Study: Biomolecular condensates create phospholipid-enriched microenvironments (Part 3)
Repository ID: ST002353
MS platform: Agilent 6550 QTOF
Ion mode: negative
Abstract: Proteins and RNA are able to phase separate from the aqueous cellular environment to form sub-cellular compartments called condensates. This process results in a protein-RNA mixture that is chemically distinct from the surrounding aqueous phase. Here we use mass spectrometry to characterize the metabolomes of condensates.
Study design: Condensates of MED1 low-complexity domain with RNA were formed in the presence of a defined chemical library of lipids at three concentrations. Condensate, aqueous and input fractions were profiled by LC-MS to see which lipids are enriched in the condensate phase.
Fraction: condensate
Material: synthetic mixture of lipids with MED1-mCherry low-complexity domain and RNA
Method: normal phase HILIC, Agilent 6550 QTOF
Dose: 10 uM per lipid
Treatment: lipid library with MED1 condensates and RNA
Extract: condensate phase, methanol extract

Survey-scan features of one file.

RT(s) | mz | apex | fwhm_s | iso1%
36 | 300.051 | 1.8e5 | 8 | -
36 | 607.133 | 1.7e5 | 10 | 24
36 | 332.005 | 1.7e5 | 6 | -
36 | 225.004 | 1.6e5 | 7 | -
36 | 343.000 | 1.5e5 | 14 | -
36 | 636.088 | 1.5e5 | 9 | 48
36 | 248.020 | 1.5e5 | 9 | -
36 | 208.025 | 1.5e5 | 6 | -
36 | 578.078 | 1.4e5 | 10 | 27
36 | 650.099 | 1.4e5 | 5 | -
36 | 639.092 | 1.3e5 | 17 | -
36 | 164.035 | 1.2e5 | 6 | -
36 | 388.031 | 1.2e5 | 9 | -
36 | 158.939 | 1.1e5 | 15 | -
36 | 172.999 | 1.1e5 | 16 | -
36 | 206.010 | 1.0e5 | 10 | -
36 | 386.087 | 9.9e4 | 9 | -
36 | 269.248 | 9.8e4 | 16 | -
36 | 658.066 | 9.2e4 | 15 | -
36 | 390.046 | 8.9e4 | 8 | -
36 | 219.488 | 8.8e4 | 6 | -
36 | 254.045 | 8.8e4 | 9 | -
36 | 190.999 | 8.3e4 | 13 | -
36 | 364.030 | 7.3e4 | 8 | -
36 | 333.037 | 6.9e4 | 15 | -
36 | 377.023 | 6.8e4 | 8 | -
36 | 260.020 | 6.5e4 | 5 | -
36 | 224.021 | 6.5e4 | 7 | -
36 | 241.217 | 6.3e4 | 16 | -
36 | 233.020 | 6.3e4 | 8 | -
36 | 314.029 | 6.2e4 | 13 | -
36 | 324.032 | 6.2e4 | 6 | -
36 | 390.012 | 6.1e4 | 5 | -
36 | 256.061 | 6.1e4 | 6 | -
36 | 239.020 | 6.0e4 | 5 | -
36 | 378.015 | 5.7e4 | 6 | -
36 | 130.945 | 5.6e4 | 15 | -
37 | 391.008 | 8.2e5 | 17 | -
37 | 313.065 | 2.9e5 | 17 | 19
37 | 155.002 | 1.2e5 | 18 | -
37 | 449.098 | 8.6e4 | 11 | -
37 | 115.921 | 7.6e4 | 16 | -
37 | 435.082 | 6.1e4 | 14 | -
38 | 139.004 | 4.6e5 | 16 | 11
38 | 234.922 | 7.7e4 | 16 | -
39 | 232.925 | 5.3e5 | 16 | -
39 | 172.958 | 2.2e5 | 17 | -
39 | 298.035 | 1.2e5 | 16 | -
39 | 335.046 | 1.1e5 | 17 | -
39 | 310.901 | 8.7e4 | 16 | -
40 | 248.973 | 2.0e6 | 17 | 2
40 | 283.264 | 3.3e5 | 17 | 20
40 | 194.906 | 1.7e5 | 16 | -
40 | 292.891 | 1.2e5 | 16 | -
40 | 379.251 | 9.6e4 | 16 | -
40 | 233.924 | 9.4e4 | 16 | -
40 | 309.171 | 9.3e4 | 21 | -
40 | 146.040 | 7.3e4 | 13 | -
41 | 392.012 | 1.9e5 | 17 | -
41 | 292.945 | 1.1e5 | 16 | -
41 | 227.201 | 8.6e4 | 17 | -
41 | 239.128 | 8.0e4 | 16 | -
42 | 233.154 | 1.3e5 | 17 | -
42 | 94.995 | 9.0e4 | 16 | -
42 | 162.983 | 9.0e4 | 17 | -
42 | 351.220 | 7.9e4 | 17 | -
43 | 291.151 | 2.8e6 | 7 | -
43 | 144.993 | 1.4e5 | 17 | -
43 | 170.082 | 9.0e4 | 15 | -
43 | 187.072 | 6.7e4 | 15 | -
44 | 158.106 | 6.3e4 | 15 | -
46 | 145.038 | 3.1e6 | 16 | -
46 | 605.155 | 4.2e5 | 17 | 24
46 | 123.044 | 4.0e5 | 16 | -
46 | 145.540 | 2.8e5 | 16 | -
46 | 351.049 | 2.0e5 | 15 | -
46 | 369.060 | 1.6e5 | 15 | -
47 | 273.072 | 1.1e5 | 16 | -
47 | 621.129 | 5.9e4 | 14 | -
48 | 291.087 | 2.5e7 | 18 | 27
48 | 247.093 | 1.2e5 | 16 | -
51 | 421.226 | 2.6e5 | 19 | 22
52 | 265.149 | 1.6e6 | 21 | 13
52 | 98.949 | 1.1e6 | 9 | -
52 | 100.946 | 3.7e5 | 10 | -
52 | 293.179 | 3.6e5 | 19 | 17
52 | 585.269 | 2.3e5 | 11 | 28
52 | 223.007 | 2.1e5 | 21 | -
52 | 263.976 | 1.5e5 | 14 | -
52 | 713.316 | 9.9e4 | 12 | 34
52 | 321.210 | 8.7e4 | 15 | -
52 | 591.033 | 8.4e4 | 9 | -
52 | 265.969 | 6.1e4 | 24 | -
52 | 279.163 | 5.9e4 | 21 | -
53 | 299.946 | 4.2e6 | 14 | -
53 | 300.941 | 3.6e6 | 14 | 4
53 | 603.259 | 1.2e6 | 17 | 31
53 | 617.275 | 1.2e6 | 10 | 31
53 | 557.238 | 1.0e6 | 10 | 24
53 | 631.290 | 7.8e5 | 11 | 31
53 | 589.243 | 3.2e5 | 25 | 31
53 | 342.944 | 5.6e4 | 10 | -
55 | 280.953 | 9.5e5 | 16 | 6
55 | 598.892 | 9.2e4 | 9 | -
55 | 527.071 | 9.1e4 | 24 | -
55 | 513.067 | 6.7e4 | 27 | -
56 | 615.920 | 1.3e6 | 9 | 10
56 | 294.952 | 1.0e5 | 14 | -
59 | 681.126 | 8.0e4 | 18 | -
60 | 667.111 | 1.3e5 | 19 | 31
62 | 234.984 | 1.3e6 | 23 | 9
62 | 220.970 | 1.0e6 | 23 | 8
62 | 435.958 | 6.4e5 | 21 | 10
62 | 389.037 | 1.7e5 | 25 | -
62 | 421.942 | 6.1e4 | 21 | -
64 | 489.277 | 1.3e5 | 15 | 28
65 | 339.200 | 1.9e6 | 27 | 20
65 | 250.974 | 4.1e5 | 15 | -
65 | 375.021 | 2.5e5 | 25 | 23
65 | 261.995 | 2.0e5 | 20 | 16
65 | 313.169 | 1.9e5 | 28 | -
65 | 187.007 | 1.4e5 | 25 | -
65 | 252.976 | 1.2e5 | 24 | -
65 | 417.210 | 1.1e5 | 27 | -
65 | 275.974 | 7.9e4 | 22 | -
65 | 246.984 | 7.6e4 | 25 | -
66 | 325.185 | 3.4e6 | 27 | 18
66 | 249.968 | 1.4e5 | 26 | -
66 | 200.986 | 1.4e5 | 19 | -
66 | 665.390 | 9.9e4 | 18 | 39
66 | 157.901 | 7.4e4 | 19 | -
67 | 168.990 | 1.2e5 | 26 | -
68 | 637.359 | 2.0e5 | 18 | 43
69 | 311.169 | 4.0e6 | 24 | 17
69 | 651.375 | 1.9e5 | 18 | 42
69 | 247.979 | 1.8e5 | 20 | -
70 | 297.154 | 1.4e6 | 24 | 17
70 | 218.954 | 1.5e5 | 19 | 10
70 | 525.058 | 6.9e4 | 25 | 26
71 | 473.282 | 2.3e5 | 13 | 30
71 | 623.344 | 1.6e5 | 17 | 41
71 | 609.328 | 7.0e4 | 17 | 36
73 | 232.968 | 3.9e5 | 19 | -
74 | 218.989 | 6.2e5 | 27 | 13
74 | 511.078 | 1.1e5 | 36 | 26
74 | 214.018 | 7.3e4 | 26 | -
77 | 433.140 | 2.6e5 | 7 | 25
77 | 692.339 | 7.9e4 | 6 | 36
78 | 635.410 | 1.9e5 | 6 | 50
78 | 636.277 | 1.8e5 | 6 | 31
78 | 253.075 | 1.7e5 | 6 | 10
78 | 664.308 | 1.5e5 | 6 | 35
78 | 608.245 | 1.3e5 | 5 | 24
78 | 846.168 | 9.5e4 | 6 | 28
78 | 910.180 | 8.1e4 | 6 | 29
78 | 681.270 | 7.8e4 | 6 | 33
78 | 709.300 | 7.4e4 | 7 | 32
79 | 946.350 | 1.3e6 | 7 | 55
79 | 1195.528 | 9.6e4 | 7 | 80
79 | 653.242 | 9.2e4 | 6 | 31
79 | 782.156 | 8.5e4 | 6 | 26
79 | 625.216 | 8.3e4 | 6 | 25
79 | 935.978 | 7.6e4 | 6 | 24
79 | 1209.543 | 7.1e4 | 7 | 76
79 | 580.214 | 6.6e4 | 6 | 27
79 | 718.143 | 6.3e4 | 6 | 27
80 | 522.322 | 1.4e5 | 6 | 37
80 | 579.347 | 8.4e4 | 8 | 41
81 | 473.306 | 2.6e6 | 6 | 35
81 | 801.985 | 1.0e6 | 6 | 19
81 | 417.243 | 3.6e5 | 6 | 31
81 | 698.286 | 3.3e5 | 7 | 37
81 | 309.101 | 1.5e5 | 10 | 13
82 | 568.291 | 6.9e4 | 6 | 39
83 | 388.156 | 1.5e6 | 5 | 25
83 | 451.151 | 9.4e5 | 5 | 26
83 | 349.096 | 7.1e4 | 6 | 16
83 | 480.238 | 6.0e4 | 7 | 30
84 | 161.914 | 1.9e5 | 24 | -
84 | 404.150 | 1.7e5 | 6 | 26
84 | 640.478 | 1.1e5 | 4 | 43
84 | 862.313 | 8.1e4 | 7 | 44
84 | 396.146 | 7.2e4 | 20 | 27
85 | 124.985 | 5.9e4 | 30 | -
85 | 333.999 | 5.7e4 | 9 | -
86 | 281.249 | 2.1e5 | 4 | -
86 | 283.264 | 1.5e5 | 4 | -
86 | 453.235 | 1.4e5 | 6 | 25
86 | 624.484 | 1.3e5 | 4 | 41
86 | 250.944 | 1.0e5 | 6 | -
86 | 415.006 | 6.2e4 | 8 | -
87 | 61.988 | 4.5e6 | 11 | -
87 | 437.241 | 3.4e6 | 6 | 22
87 | 255.233 | 8.3e5 | 4 | 16
87 | 204.974 | 6.6e5 | 24 | 8
87 | 146.966 | 2.5e5 | 15 | -
87 | 686.420 | 1.9e5 | 4 | 43
87 | 700.436 | 1.2e5 | 4 | 44
87 | 672.404 | 8.7e4 | 4 | 45
87 | 497.063 | 8.6e4 | 28 | 24
